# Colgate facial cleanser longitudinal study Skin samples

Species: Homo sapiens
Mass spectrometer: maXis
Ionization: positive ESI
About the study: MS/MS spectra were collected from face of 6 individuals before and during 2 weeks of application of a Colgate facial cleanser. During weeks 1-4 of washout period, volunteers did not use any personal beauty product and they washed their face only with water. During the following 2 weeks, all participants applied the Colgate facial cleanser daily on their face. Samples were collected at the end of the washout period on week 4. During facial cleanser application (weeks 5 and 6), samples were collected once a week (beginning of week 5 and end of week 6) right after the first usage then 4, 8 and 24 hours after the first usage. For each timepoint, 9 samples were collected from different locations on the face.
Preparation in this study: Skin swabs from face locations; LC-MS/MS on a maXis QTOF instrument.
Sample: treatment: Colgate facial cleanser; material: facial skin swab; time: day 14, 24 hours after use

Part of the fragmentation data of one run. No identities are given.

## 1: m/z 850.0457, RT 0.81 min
**abundant (>50%)** 807.996 / 850.045
**less abundant (15-50%)** 808.997
**low abundance (<15%)** 248.912 / 319.932 / 431.952 / 543.967 / 655.975 / 675.980 / 810.010

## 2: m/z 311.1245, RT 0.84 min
**abundant (>50%)** 136.069 / 148.037 / 165.047 / 179.139 / 182.081 / 223.207 / 276.085 / 309.151
**less abundant (15-50%)** 263.247 / 276.197

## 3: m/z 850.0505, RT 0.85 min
**abundant (>50%)** 807.997
**less abundant (15-50%)** 808.982 / 809.013 / 850.046
**low abundance (<15%)** 247.935 / 248.915 / 635.928 / 655.970 / 675.966 / 808.156

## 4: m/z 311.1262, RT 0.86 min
**abundant (>50%)** 182.082 / 311.129
**less abundant (15-50%)** 165.050 / 183.096 / 205.163 / 239.119 / 248.094 / 294.096
**low abundance (<15%)** 271.262 / 292.124

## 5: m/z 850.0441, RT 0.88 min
**abundant (>50%)** 808.000
**less abundant (15-50%)** 675.982 / 808.998 / 850.043
**low abundance (<15%)** 248.919 / 359.927 / 431.943 / 451.945 / 543.952 / 563.988

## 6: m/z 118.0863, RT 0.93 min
**abundant (>50%)** 118.086
**low abundance (<15%)** 115.966

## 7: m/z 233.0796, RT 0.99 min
**abundant (>50%)** 233.079
**low abundance (<15%)** 86.098 / 100.077 / 117.014 / 143.111 / 175.030 / 213.911 / 214.080 / 215.093

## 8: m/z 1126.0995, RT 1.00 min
**abundant (>50%)** 205.097
**less abundant (15-50%)** 188.072 / 922.012
**low abundance (<15%)** 146.064 / 189.067 / 206.100 / 433.943 / 789.975 / 923.013 / 944.019

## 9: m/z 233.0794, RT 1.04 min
**abundant (>50%)** 233.082
**less abundant (15-50%)** 217.086
**low abundance (<15%)** 181.034

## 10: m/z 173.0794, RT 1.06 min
**abundant (>50%)** 173.080
**low abundance (<15%)** 112.033 / 113.946 / 122.020

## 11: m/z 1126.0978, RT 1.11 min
**abundant (>50%)** 205.098
**less abundant (15-50%)** 188.070 / 922.016
**low abundance (<15%)** 189.076 / 206.100 / 207.107 / 247.931 / 677.984 / 923.003 / 923.060

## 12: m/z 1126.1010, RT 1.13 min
**abundant (>50%)** 205.098
**less abundant (15-50%)** 188.071 / 206.100 / 922.014
**low abundance (<15%)** 189.081 / 454.960 / 677.982 / 678.005 / 922.996 / 923.035

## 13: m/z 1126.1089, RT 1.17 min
**abundant (>50%)** 205.095
**less abundant (15-50%)** 188.070 / 922.009
**low abundance (<15%)** 159.092 / 189.071 / 206.097 / 790.031 / 923.033

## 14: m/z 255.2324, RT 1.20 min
**abundant (>50%)** 237.224
**less abundant (15-50%)** 87.080 / 97.104 / 141.166 / 171.140 / 200.178 / 200.205 / 219.204 / 238.227 / 239.144

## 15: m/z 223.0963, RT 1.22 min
**abundant (>50%)** 223.099
**less abundant (15-50%)** 159.969 / 162.091 / 166.095 / 177.107 / 204.178
**low abundance (<15%)** 113.014 / 208.032

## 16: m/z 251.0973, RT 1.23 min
**abundant (>50%)** 251.101
**less abundant (15-50%)** 175.111 / 233.150
**low abundance (<15%)** 166.100

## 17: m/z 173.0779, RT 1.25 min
**abundant (>50%)** 173.077
**less abundant (15-50%)** 150.010
**low abundance (<15%)** 103.078 / 125.983

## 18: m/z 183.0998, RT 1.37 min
**abundant (>50%)** 183.099
**less abundant (15-50%)** 159.970 / 165.088
**low abundance (<15%)** 95.049 / 97.064 / 97.965 / 97.991 / 100.922 / 131.975 / 169.055

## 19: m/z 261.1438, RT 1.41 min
**abundant (>50%)** 86.099 / 132.108 / 198.108 / 244.119
**less abundant (15-50%)** 107.070 / 125.066 / 130.054 / 133.105 / 189.128 / 209.166

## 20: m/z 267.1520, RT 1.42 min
**abundant (>50%)** 95.082 / 99.041 / 191.075 / 251.236
**less abundant (15-50%)** 165.131 / 191.184 / 209.189 / 227.216

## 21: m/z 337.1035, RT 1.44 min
**abundant (>50%)** 213.183 / 313.158 / 335.234 / 335.305
**less abundant (15-50%)** 137.086 / 277.139 / 277.222 / 301.103 / 314.893 / 326.161

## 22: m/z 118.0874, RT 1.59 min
**abundant (>50%)** 118.084
**low abundance (<15%)** 118.126

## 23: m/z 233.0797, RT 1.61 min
**abundant (>50%)** 233.083
**low abundance (<15%)** 199.069 / 202.078 / 217.804

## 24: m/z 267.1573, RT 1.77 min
**abundant (>50%)** 267.156
**less abundant (15-50%)** 109.098 / 183.212 / 207.058 / 249.106 / 249.188
**low abundance (<15%)** 117.064 / 121.104 / 178.132 / 265.174

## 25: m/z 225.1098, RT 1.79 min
**abundant (>50%)** 225.107
**less abundant (15-50%)** 95.087 / 135.082 / 161.105 / 165.134 / 177.030
**low abundance (<15%)** 151.078 / 165.092 / 184.945 / 209.114

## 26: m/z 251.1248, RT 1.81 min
**abundant (>50%)** 84.083 / 110.068 / 152.153 / 199.057 / 215.110 / 228.057 / 245.104
**less abundant (15-50%)** 207.134

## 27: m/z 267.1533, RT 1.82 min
**abundant (>50%)** 123.086 / 267.151
**less abundant (15-50%)** 109.032 / 143.148 / 157.084 / 163.152 / 167.106 / 233.221 / 248.256 / 249.141

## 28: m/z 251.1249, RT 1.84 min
**abundant (>50%)** 251.128
**less abundant (15-50%)** 101.059 / 164.966 / 235.088
**low abundance (<15%)** 153.089 / 183.140 / 188.984 / 192.068 / 209.009 / 232.059

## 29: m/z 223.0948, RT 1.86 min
**abundant (>50%)** 223.091
**less abundant (15-50%)** 136.124 / 138.136 / 159.964 / 203.018 / 205.198
**low abundance (<15%)** 111.079 / 131.972 / 150.065 / 213.009

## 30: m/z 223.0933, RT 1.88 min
**abundant (>50%)** 223.091
**less abundant (15-50%)** 123.115
**low abundance (<15%)** 200.965 / 207.048

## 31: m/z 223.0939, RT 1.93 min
**abundant (>50%)** 223.097
**low abundance (<15%)** 151.071 / 165.039 / 177.087 / 195.110 / 205.091 / 208.030 / 214.084

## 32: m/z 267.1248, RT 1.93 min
**abundant (>50%)** 267.128
**less abundant (15-50%)** 98.975 / 191.097 / 207.065 / 208.105 / 239.999 / 251.171
**low abundance (<15%)** 167.110 / 186.158 / 226.186

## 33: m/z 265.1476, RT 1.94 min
**abundant (>50%)** 265.150
**less abundant (15-50%)** 84.957 / 121.061 / 156.076 / 166.086 / 210.025 / 222.982 / 249.218
**low abundance (<15%)** 123.118 / 187.111

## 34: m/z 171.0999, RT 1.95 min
**abundant (>50%)** 171.099
**low abundance (<15%)** 134.885 / 162.008 / 166.002

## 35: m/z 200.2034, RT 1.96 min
**abundant (>50%)** 200.200
**less abundant (15-50%)** 184.104
**low abundance (<15%)** 105.028 / 111.014 / 137.021 / 160.970 / 176.013 / 181.094 / 181.156 / 183.100

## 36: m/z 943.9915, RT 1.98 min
**abundant (>50%)** 944.002
**low abundance (<15%)** 325.091 / 441.198 / 483.148 / 487.208 / 506.159 / 558.033 / 639.028 / 650.217 / 677.963

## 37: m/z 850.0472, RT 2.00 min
**abundant (>50%)** 808.004
**less abundant (15-50%)** 809.013 / 850.052
**low abundance (<15%)** 227.934 / 318.934 / 326.185 / 451.958 / 563.970 / 583.981 / 675.984

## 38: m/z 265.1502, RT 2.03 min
**abundant (>50%)** 113.056 / 265.153
**less abundant (15-50%)** 104.051 / 120.077 / 137.070 / 175.081 / 187.110 / 195.137 / 207.068 / 222.178

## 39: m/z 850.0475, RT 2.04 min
**abundant (>50%)** 807.996
**less abundant (15-50%)** 808.991 / 850.056
**low abundance (<15%)** 228.908 / 299.938 / 543.949 / 563.963 / 583.972 / 675.983 / 809.990

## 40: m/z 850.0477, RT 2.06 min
**abundant (>50%)** 807.997
**less abundant (15-50%)** 808.995 / 850.043
**low abundance (<15%)** 299.927 / 451.951 / 523.955 / 543.963 / 655.976 / 675.984 / 693.991

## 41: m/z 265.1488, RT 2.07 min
**abundant (>50%)** 121.015 / 158.117 / 166.092 / 167.095 / 247.147 / 249.113
**less abundant (15-50%)** 160.992 / 174.072 / 201.135 / 219.123

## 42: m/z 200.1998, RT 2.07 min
**abundant (>50%)** 137.959 / 140.046 / 156.139 / 165.090 / 183.112
**less abundant (15-50%)** 106.991 / 107.948 / 121.097 / 167.132 / 173.068

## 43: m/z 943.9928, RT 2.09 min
**abundant (>50%)** 943.984
**low abundance (<15%)** 297.123 / 342.932 / 488.098 / 552.138 / 563.191 / 586.100 / 741.127 / 758.358 / 852.119

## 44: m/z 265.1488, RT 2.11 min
**abundant (>50%)** 265.147
**less abundant (15-50%)** 247.133
**low abundance (<15%)** 116.070 / 166.090 / 173.101 / 204.078 / 231.170 / 249.117 / 261.844 / 263.137

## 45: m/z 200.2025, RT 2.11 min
**abundant (>50%)** 200.200
**less abundant (15-50%)** 165.131
**low abundance (<15%)** 99.042 / 113.092 / 131.109 / 140.045 / 156.047 / 158.117 / 176.018

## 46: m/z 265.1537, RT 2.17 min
**abundant (>50%)** 265.150
**less abundant (15-50%)** 109.024 / 155.110 / 166.087 / 219.152 / 228.138
**low abundance (<15%)** 185.115 / 206.116 / 225.106 / 248.097

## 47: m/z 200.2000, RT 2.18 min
**abundant (>50%)** 200.203
**less abundant (15-50%)** 181.088
**low abundance (<15%)** 88.071 / 101.056 / 158.118 / 158.960 / 163.110 / 167.101 / 181.162 / 197.128

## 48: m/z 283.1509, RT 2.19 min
**abundant (>50%)** 283.154
**less abundant (15-50%)** 95.087 / 243.239 / 281.105
**low abundance (<15%)** 86.097 / 132.098 / 186.087 / 209.111 / 213.103 / 259.022

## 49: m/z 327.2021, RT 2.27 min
**abundant (>50%)** 177.114 / 327.204
**less abundant (15-50%)** 133.085 / 139.075 / 183.100 / 191.089 / 283.121 / 285.279 / 286.282 / 291.199

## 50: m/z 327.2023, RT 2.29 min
**abundant (>50%)** 86.094 / 89.056 / 128.105 / 133.085 / 181.103 / 215.135 / 245.143 / 300.197 / 311.220 / 325.168

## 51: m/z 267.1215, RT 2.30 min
**abundant (>50%)** 249.115 / 267.120
**less abundant (15-50%)** 192.072 / 199.173 / 209.199 / 231.117 / 237.125
**low abundance (<15%)** 120.082 / 187.084 / 204.197

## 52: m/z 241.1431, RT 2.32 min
**abundant (>50%)** 241.141
**less abundant (15-50%)** 223.139
**low abundance (<15%)** 116.069 / 121.087 / 144.105 / 147.075 / 156.076 / 167.076 / 179.105 / 223.211

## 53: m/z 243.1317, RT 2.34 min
**abundant (>50%)** 197.128
**less abundant (15-50%)** 85.066 / 86.095 / 98.030 / 132.108 / 143.102 / 144.100 / 198.083 / 207.142 / 208.139

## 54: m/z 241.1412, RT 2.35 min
**abundant (>50%)** 241.140
**less abundant (15-50%)** 223.204
**low abundance (<15%)** 99.044 / 121.024 / 163.108 / 179.079 / 181.158 / 200.195 / 205.129 / 223.168

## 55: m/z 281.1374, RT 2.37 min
**abundant (>50%)** 281.135
**less abundant (15-50%)** 120.077 / 121.080 / 131.047 / 149.028 / 188.932 / 205.191 / 242.111 / 245.139 / 265.146

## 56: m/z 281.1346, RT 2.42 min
**abundant (>50%)** 281.136
**less abundant (15-50%)** 223.213 / 265.141
**low abundance (<15%)** 159.071 / 166.087 / 167.143 / 204.076 / 216.969 / 233.112 / 279.066

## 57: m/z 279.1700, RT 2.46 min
**abundant (>50%)** 279.173
**less abundant (15-50%)** 120.079
**low abundance (<15%)** 87.102 / 119.017 / 132.103 / 149.022 / 157.105 / 195.127 / 261.129 / 277.114

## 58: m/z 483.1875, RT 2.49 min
**abundant (>50%)** 483.186
**less abundant (15-50%)** 481.262
**low abundance (<15%)** 123.041 / 176.100 / 182.054 / 209.118 / 251.126 / 255.131 / 305.163 / 463.197

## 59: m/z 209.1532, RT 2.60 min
**abundant (>50%)** 191.146
**less abundant (15-50%)** 93.069 / 99.083 / 101.063 / 119.084 / 122.070 / 123.085 / 135.083 / 163.145 / 175.066

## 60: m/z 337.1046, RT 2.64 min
**abundant (>50%)** 337.108
**low abundance (<15%)** 184.107 / 199.134 / 201.114 / 203.092 / 245.151 / 278.155 / 283.176 / 335.154 / 335.227

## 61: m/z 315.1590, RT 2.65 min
**abundant (>50%)** 149.065 / 185.129 / 211.077
**less abundant (15-50%)** 86.095 / 163.022 / 203.134 / 225.090 / 273.109 / 279.142 / 315.158

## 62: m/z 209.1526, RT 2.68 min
**abundant (>50%)** 99.045 / 125.097 / 153.092
**less abundant (15-50%)** 133.098 / 141.095 / 149.057 / 162.087 / 166.138 / 175.109 / 191.141

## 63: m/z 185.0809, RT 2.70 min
**abundant (>50%)** 170.056 / 185.077
**less abundant (15-50%)** 96.054 / 97.094 / 144.110 / 161.103 / 163.112 / 167.103 / 169.107 / 171.049

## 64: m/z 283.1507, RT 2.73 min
**abundant (>50%)** 283.154
**less abundant (15-50%)** 183.104 / 225.109 / 243.243 / 265.142 / 281.140
**low abundance (<15%)** 181.126 / 201.128 / 213.193 / 249.157

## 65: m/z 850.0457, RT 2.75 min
**abundant (>50%)** 808.012
**less abundant (15-50%)** 809.013 / 850.052
**low abundance (<15%)** 331.167 / 343.110 / 543.982 / 549.156 / 563.970 / 655.992 / 675.984

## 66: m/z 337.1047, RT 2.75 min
**abundant (>50%)** 337.106
**low abundance (<15%)** 125.094 / 138.035 / 145.065 / 196.077 / 205.098 / 220.159 / 318.146 / 319.154 / 335.152

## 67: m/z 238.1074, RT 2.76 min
**abundant (>50%)** 192.102 / 238.111
**less abundant (15-50%)** 120.080 / 166.089 / 193.106 / 219.103
**low abundance (<15%)** 170.060 / 219.069 / 220.091 / 221.104

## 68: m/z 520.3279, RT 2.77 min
**abundant (>50%)** 219.101 / 503.307
**less abundant (15-50%)** 133.083 / 176.097 / 177.120 / 207.096 / 239.150 / 279.126 / 307.131
**low abundance (<15%)** 169.085

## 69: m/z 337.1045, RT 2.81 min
**abundant (>50%)** 337.106
**less abundant (15-50%)** 111.034 / 133.092 / 149.098 / 176.984 / 214.061 / 335.181
**low abundance (<15%)** 199.141 / 229.029 / 318.211

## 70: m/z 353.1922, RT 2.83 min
**abundant (>50%)** 351.181 / 353.187
**less abundant (15-50%)** 121.083 / 141.161 / 238.060 / 267.135 / 271.110 / 291.162 / 319.175 / 333.115

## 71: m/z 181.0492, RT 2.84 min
**abundant (>50%)** 181.051
**low abundance (<15%)** 91.053 / 153.054 / 171.063 / 177.975

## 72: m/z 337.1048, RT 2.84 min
**abundant (>50%)** 337.101
**low abundance (<15%)** 125.096 / 132.102 / 175.095 / 184.073 / 207.033 / 210.117 / 230.066 / 253.037 / 291.111

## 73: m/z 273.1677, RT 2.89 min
**abundant (>50%)** 141.093 / 149.094 / 164.074 / 166.125 / 173.092 / 195.999 / 232.103 / 233.049 / 236.136
**less abundant (15-50%)** 239.182

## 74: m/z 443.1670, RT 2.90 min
**abundant (>50%)** 443.173
**low abundance (<15%)** 113.091 / 125.098 / 127.078 / 167.067 / 237.122 / 326.191 / 331.205 / 427.217 / 441.236

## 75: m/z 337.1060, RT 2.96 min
**abundant (>50%)** 337.105
**less abundant (15-50%)** 335.161
**low abundance (<15%)** 121.038 / 139.077 / 155.069 / 163.109 / 207.083 / 249.040 / 318.101 / 329.205

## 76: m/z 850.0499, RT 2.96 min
**abundant (>50%)** 808.002
**less abundant (15-50%)** 267.162 / 675.982 / 809.008 / 850.048
**low abundance (<15%)** 359.946 / 563.973 / 583.973 / 603.191 / 676.999

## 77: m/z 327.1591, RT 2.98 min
**abundant (>50%)** 181.048 / 325.157 / 325.200 / 327.163
**less abundant (15-50%)** 87.101 / 98.973 / 123.082 / 137.059 / 163.078 / 267.142

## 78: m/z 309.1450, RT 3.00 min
**abundant (>50%)** 309.146
**less abundant (15-50%)** 307.151
**low abundance (<15%)** 147.073 / 149.093 / 177.061 / 232.174 / 275.203 / 290.179 / 291.127 / 307.197

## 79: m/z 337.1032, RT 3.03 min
**abundant (>50%)** 337.104
**less abundant (15-50%)** 224.173 / 306.122
**low abundance (<15%)** 125.092 / 165.093 / 170.063 / 259.165 / 301.144 / 311.207 / 335.141

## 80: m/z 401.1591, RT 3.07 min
**abundant (>50%)** 167.071 / 211.096 / 217.082 / 383.152 / 401.164
**less abundant (15-50%)** 219.095 / 247.093 / 307.100 / 331.116 / 352.126

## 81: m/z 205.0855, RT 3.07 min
**abundant (>50%)** 173.057 / 205.083
**less abundant (15-50%)** 161.073 / 176.045 / 189.110 / 190.064
**low abundance (<15%)** 155.063 / 171.094 / 187.089

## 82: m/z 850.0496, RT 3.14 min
**abundant (>50%)** 808.008
**less abundant (15-50%)** 675.974 / 850.049
**low abundance (<15%)** 250.910 / 299.930 / 319.931 / 391.934 / 676.973 / 808.997 / 809.989

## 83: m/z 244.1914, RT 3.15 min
**abundant (>50%)** 244.193
**less abundant (15-50%)** 166.100 / 183.141 / 198.181 / 227.126
**low abundance (<15%)** 91.051 / 171.078 / 220.003 / 226.231 / 227.093

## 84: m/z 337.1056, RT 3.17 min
**abundant (>50%)** 337.107
**less abundant (15-50%)** 335.181
**low abundance (<15%)** 181.084 / 248.145 / 250.113 / 277.112 / 301.105 / 311.190 / 321.137 / 335.149

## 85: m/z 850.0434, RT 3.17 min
**abundant (>50%)** 808.003
**less abundant (15-50%)** 850.053
**low abundance (<15%)** 173.994 / 411.940 / 431.943 / 563.971 / 583.992 / 675.987 / 808.989 / 809.026

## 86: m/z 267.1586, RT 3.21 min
**abundant (>50%)** 267.155
**less abundant (15-50%)** 85.064 / 137.099 / 161.097 / 191.106 / 209.115 / 222.198 / 231.133 / 249.150 / 265.143

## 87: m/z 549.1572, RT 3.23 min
**abundant (>50%)** 549.158
**less abundant (15-50%)** 337.104
**low abundance (<15%)** 86.094 / 95.053 / 185.078 / 267.117 / 338.104 / 547.147 / 547.191 / 547.355

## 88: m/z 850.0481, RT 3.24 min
**abundant (>50%)** 808.001
**less abundant (15-50%)** 850.050
**low abundance (<15%)** 299.927 / 319.934 / 543.966 / 549.165 / 563.969 / 635.981 / 675.980 / 809.001

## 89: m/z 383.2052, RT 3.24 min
**abundant (>50%)** 93.069 / 267.053 / 267.126 / 295.099 / 302.179 / 303.196 / 339.151 / 363.216 / 381.191 / 381.225

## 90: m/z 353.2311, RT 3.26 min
**abundant (>50%)** 353.226
**less abundant (15-50%)** 237.114 / 252.139 / 351.175 / 351.211
**low abundance (<15%)** 141.054 / 157.103 / 159.115 / 176.114 / 335.209

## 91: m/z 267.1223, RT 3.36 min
**abundant (>50%)** 267.122
**less abundant (15-50%)** 101.020 / 142.958 / 167.104 / 175.114 / 193.119 / 207.022 / 237.220 / 249.151 / 265.213

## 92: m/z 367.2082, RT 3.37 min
**abundant (>50%)** 367.205
**less abundant (15-50%)** 251.125
**low abundance (<15%)** 252.128 / 291.151 / 309.164 / 331.188 / 349.204 / 350.227 / 365.138 / 365.191

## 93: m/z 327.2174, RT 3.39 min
**abundant (>50%)** 125.094 / 199.121 / 245.169 / 299.110 / 309.210
**less abundant (15-50%)** 104.071 / 198.119 / 231.098 / 291.194 / 309.172

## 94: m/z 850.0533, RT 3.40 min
**abundant (>50%)** 808.010
**less abundant (15-50%)** 809.008 / 850.053
**low abundance (<15%)** 268.921 / 391.940 / 431.954 / 543.975 / 563.968 / 675.980 / 810.007

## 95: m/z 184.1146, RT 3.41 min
**abundant (>50%)** 124.052 / 137.018 / 141.047 / 153.061 / 161.093 / 170.059 / 184.115
**less abundant (15-50%)** 138.136 / 165.089 / 167.111

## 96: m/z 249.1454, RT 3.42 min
**abundant (>50%)** 249.148
**low abundance (<15%)** 100.042 / 127.038 / 160.115 / 162.055 / 189.108 / 205.130 / 227.002 / 247.186

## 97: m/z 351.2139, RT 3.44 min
**abundant (>50%)** 351.211
**low abundance (<15%)** 235.091 / 251.119 / 263.159 / 293.138 / 317.153 / 333.210 / 334.203 / 335.206 / 349.192

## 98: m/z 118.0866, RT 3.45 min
**abundant (>50%)** 118.087
**less abundant (15-50%)** 118.061

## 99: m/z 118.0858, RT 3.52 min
**abundant (>50%)** 118.087

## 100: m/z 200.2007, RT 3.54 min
**abundant (>50%)** 200.203
**less abundant (15-50%)** 115.038 / 141.091
**low abundance (<15%)** 97.067 / 107.089 / 181.123 / 185.112

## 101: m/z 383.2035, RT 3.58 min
**abundant (>50%)** 381.187 / 381.218 / 383.209
**less abundant (15-50%)** 124.052 / 208.137 / 210.075 / 313.208 / 347.223 / 363.214 / 364.249

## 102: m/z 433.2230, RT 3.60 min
**abundant (>50%)** 307.168
**less abundant (15-50%)** 122.026 / 187.116 / 245.136 / 308.175 / 309.174 / 349.187 / 361.178 / 431.216
**low abundance (<15%)** 207.104

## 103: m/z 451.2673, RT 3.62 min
**abundant (>50%)** 451.269
**less abundant (15-50%)** 293.214 / 449.214 / 449.254
**low abundance (<15%)** 95.087 / 125.021 / 174.120 / 284.091 / 407.203 / 434.266

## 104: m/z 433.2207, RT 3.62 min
**abundant (>50%)** 293.208
**less abundant (15-50%)** 167.073 / 205.088 / 217.114 / 288.209 / 294.214 / 310.243 / 355.129 / 392.202 / 417.221

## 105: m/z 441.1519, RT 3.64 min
**abundant (>50%)** 441.158
**less abundant (15-50%)** 217.078 / 439.202
**low abundance (<15%)** 168.078 / 277.185 / 335.149 / 363.192 / 365.198 / 395.235 / 439.275

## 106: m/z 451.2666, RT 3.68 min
**abundant (>50%)** 451.266
**less abundant (15-50%)** 449.250
**low abundance (<15%)** 143.112 / 171.107 / 225.109 / 245.125 / 249.116 / 331.215 / 432.238 / 449.212

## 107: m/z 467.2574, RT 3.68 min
**abundant (>50%)** 465.241 / 467.257
**less abundant (15-50%)** 251.119 / 267.152 / 421.223 / 431.241 / 447.259
**low abundance (<15%)** 181.082 / 207.098 / 333.176

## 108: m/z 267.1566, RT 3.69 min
**abundant (>50%)** 267.156
**low abundance (<15%)** 95.088 / 159.121 / 165.093 / 183.100 / 191.106 / 195.116 / 206.086 / 223.045 / 251.080

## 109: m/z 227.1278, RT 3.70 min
**abundant (>50%)** 227.132
**less abundant (15-50%)** 109.102
**low abundance (<15%)** 127.074 / 137.098 / 149.066 / 157.012 / 163.120 / 185.033 / 208.133 / 209.114

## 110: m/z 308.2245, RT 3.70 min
**abundant (>50%)** 308.221
**less abundant (15-50%)** 290.209
**low abundance (<15%)** 139.114 / 159.079 / 179.130 / 231.176 / 247.099 / 277.087 / 285.101 / 292.197

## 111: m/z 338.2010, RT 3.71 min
**abundant (>50%)** 338.200
**less abundant (15-50%)** 93.068 / 149.061 / 183.097 / 197.074 / 206.138 / 213.091 / 233.112 / 321.209 / 322.232

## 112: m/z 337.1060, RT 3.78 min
**abundant (>50%)** 335.184
**less abundant (15-50%)** 295.047 / 319.177
**low abundance (<15%)** 135.077 / 161.129 / 209.110 / 219.109 / 275.265 / 291.121 / 335.225

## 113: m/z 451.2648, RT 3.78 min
**abundant (>50%)** 451.266
**less abundant (15-50%)** 449.250
**low abundance (<15%)** 121.106 / 135.048 / 143.070 / 165.087 / 183.102 / 249.153 / 309.163 / 433.178

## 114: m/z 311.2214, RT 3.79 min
**abundant (>50%)** 211.169 / 293.211 / 311.226
**less abundant (15-50%)** 189.125 / 193.159 / 212.170 / 275.200 / 295.191
**low abundance (<15%)** 109.100 / 294.222

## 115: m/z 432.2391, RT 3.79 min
**abundant (>50%)** 432.242
**low abundance (<15%)** 93.068 / 109.100 / 125.098 / 234.152 / 275.092 / 304.121 / 396.207 / 397.183 / 414.213

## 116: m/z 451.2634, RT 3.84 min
**abundant (>50%)** 451.267
**less abundant (15-50%)** 245.140 / 391.212 / 431.227 / 433.249 / 449.248
**low abundance (<15%)** 191.105 / 225.168 / 275.090 / 307.146

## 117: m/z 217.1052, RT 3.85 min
**abundant (>50%)** 217.102
**less abundant (15-50%)** 182.166
**low abundance (<15%)** 98.030

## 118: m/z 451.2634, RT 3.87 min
**abundant (>50%)** 449.250 / 451.263
**less abundant (15-50%)** 251.158
**low abundance (<15%)** 163.154 / 198.085 / 209.080 / 215.131 / 267.150 / 335.144 / 433.257
